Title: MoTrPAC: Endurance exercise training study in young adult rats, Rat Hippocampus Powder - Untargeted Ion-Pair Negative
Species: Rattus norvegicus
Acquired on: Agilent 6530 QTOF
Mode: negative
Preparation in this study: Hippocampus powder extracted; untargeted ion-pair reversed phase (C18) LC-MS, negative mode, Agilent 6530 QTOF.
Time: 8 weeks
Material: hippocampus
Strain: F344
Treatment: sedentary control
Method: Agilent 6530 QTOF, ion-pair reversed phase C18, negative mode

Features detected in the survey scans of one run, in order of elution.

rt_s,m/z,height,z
89,116.072,1.3e3,-
90,1092.200,3.6e3,1
90,784.088,3.4e3,1
90,1108.170,2.8e3,1
90,943.075,1.5e3,-
90,1134.245,1.4e3,-
90,477.026,1.2e3,-
90,1104.078,1.2e3,-
90,243.065,1.1e3,-
90,973.161,1.1e3,-
91,1070.220,4.2e3,1
91,486.079,2.6e3,-
91,971.247,2.3e3,-
91,1112.266,1.6e3,-
91,967.152,1.5e3,-
91,1114.184,1.4e3,-
91,669.144,1.3e3,-
91,826.135,1.2e3,-
92,951.181,3.4e3,1
92,314.029,3.2e3,-
92,174.041,2.3e3,-
92,802.056,1.5e3,-
92,985.125,1.2e3,-
92,965.061,1.2e3,-
92,953.101,1.1e3,-
93,627.098,4.4e3,-
93,746.135,4.0e3,1
93,585.051,3.8e3,-
93,1066.123,3.3e3,1
93,925.106,3.2e3,-
93,563.070,2.6e3,-
93,1088.106,2.6e3,-
93,1072.136,2.3e3,-
93,1130.154,1.5e3,-
93,1128.057,1.4e3,-
94,1127.144,2.9e3,1
94,790.099,2.0e3,-
94,1062.025,1.9e3,-
94,1106.075,1.5e3,-
94,965.055,1.2e3,-
94,273.966,1.1e3,-
95,303.013,4.2e3,-
95,460.004,4.0e3,-
95,883.059,4.0e3,-
95,947.088,3.4e3,1
95,1024.077,2.8e3,-
95,748.052,2.3e3,-
95,806.068,1.8e3,-
95,1064.029,1.1e3,1
95,779.994,1.1e3,-
96,1008.108,4.3e3,1
96,867.088,4.2e3,-
96,742.041,3.2e3,-
96,601.021,3.1e3,-
96,239.937,2.6e3,-
96,1030.088,2.1e3,-
96,318.987,1.7e3,-
96,1089.111,1.1e3,-
96,1148.125,1.1e3,-
96,923.010,1.1e3,-
96,618.990,1.1e3,-
96,804.048,1.0e3,-
97,1149.127,4.3e3,1
97,726.070,4.0e3,-
97,1187.080,2.6e3,1
97,1171.108,2.4e3,-
97,623.004,2.3e3,1
97,1165.094,2.2e3,1
97,466.015,2.2e3,-
97,1084.093,1.4e3,-
97,1086.010,1.1e3,-
98,931.116,2.8e3,-
98,764.023,2.8e3,1
98,1046.059,2.6e3,-
98,905.041,2.4e3,1
98,889.069,2.3e3,-
98,383.098,2.2e3,-
98,927.020,1.9e3,-
98,982.992,1.9e3,-
98,1193.089,1.6e3,-
98,640.971,1.3e3,-
98,1052.074,1.2e3,-
98,1094.121,1.2e3,1
98,781.989,1.1e3,-
98,949.004,1.0e3,-
99,911.052,1.6e3,-
99,1110.087,1.5e3,-
99,481.986,1.4e3,-
99,901.027,1.3e3,-
99,477.971,1.3e3,-
99,1084.010,1.2e3,-
99,987.039,1.0e3,-
99,963.057,1.0e3,-
99,812.081,9.8e2,-
99,649.079,9.8e2,-
100,969.070,1.7e3,-
100,942.992,1.5e3,-
100,1090.019,1.4e3,-
100,933.034,1.3e3,-
100,1105.992,1.3e3,-
